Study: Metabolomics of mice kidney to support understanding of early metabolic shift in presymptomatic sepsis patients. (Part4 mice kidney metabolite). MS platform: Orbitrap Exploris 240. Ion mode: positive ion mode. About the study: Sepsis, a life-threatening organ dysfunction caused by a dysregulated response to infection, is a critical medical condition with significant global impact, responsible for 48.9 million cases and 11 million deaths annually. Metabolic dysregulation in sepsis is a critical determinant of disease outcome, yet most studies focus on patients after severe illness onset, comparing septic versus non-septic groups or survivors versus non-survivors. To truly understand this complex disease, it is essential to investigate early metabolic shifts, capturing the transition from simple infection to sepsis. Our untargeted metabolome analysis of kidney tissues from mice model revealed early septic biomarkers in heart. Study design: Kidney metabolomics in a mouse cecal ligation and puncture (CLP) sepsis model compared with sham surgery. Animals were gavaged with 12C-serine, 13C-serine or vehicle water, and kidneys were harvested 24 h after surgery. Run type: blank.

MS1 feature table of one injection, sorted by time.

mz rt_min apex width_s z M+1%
282.883 7.88 1.3e5 24 - -
128.107 7.88 1.1e5 55 - -
358.050 7.89 1.7e5 3 - -
300.202 7.89 9.3e4 24 - -
244.206 7.90 4.1e5 4 - -
226.123 7.90 3.4e5 2 - -
267.925 7.90 1.3e5 5 - -
295.226 7.90 9.8e4 5 - -
253.143 7.91 2.2e5 7 - -
415.211 7.91 1.9e5 5 - -
223.117 7.91 1.8e5 15 - -
207.174 7.91 1.8e5 11 - -
167.143 7.91 1.1e5 9 - -
197.117 7.91 9.3e4 7 - -
308.186 7.92 4.2e5 3 - -
210.185 7.92 2.8e5 3 - -
179.143 7.92 1.6e5 24 - -
427.267 7.92 1.1e5 8 - -
298.207 7.92 8.8e4 5 - -
264.194 7.93 2.4e5 3 - -
128.071 7.93 1.1e5 52 - -
181.159 7.94 1.6e5 17 - -
283.190 7.95 1.4e5 5 - -
256.300 7.95 1.4e5 3 - -
91.054 7.95 1.2e5 53 - -
396.275 7.96 3.2e5 4 - -
163.075 7.96 2.2e5 5 - -
119.959 7.96 1.1e5 12 - -
277.179 7.97 3.5e5 5 - -
187.148 7.97 3.5e5 3 - -
255.136 7.97 3.4e5 3 - -
311.185 7.97 2.2e5 5 - -
179.107 7.97 1.9e5 13 - -
71.085 7.97 1.8e5 34 - -
153.091 7.97 1.4e5 47 - -
221.117 7.97 1.4e5 7 - -
115.075 7.97 1.3e5 53 - -
203.107 7.97 1.3e5 3 - -
88.021 7.97 8.4e4 5 - -
427.317 7.99 3.6e5 3 - -
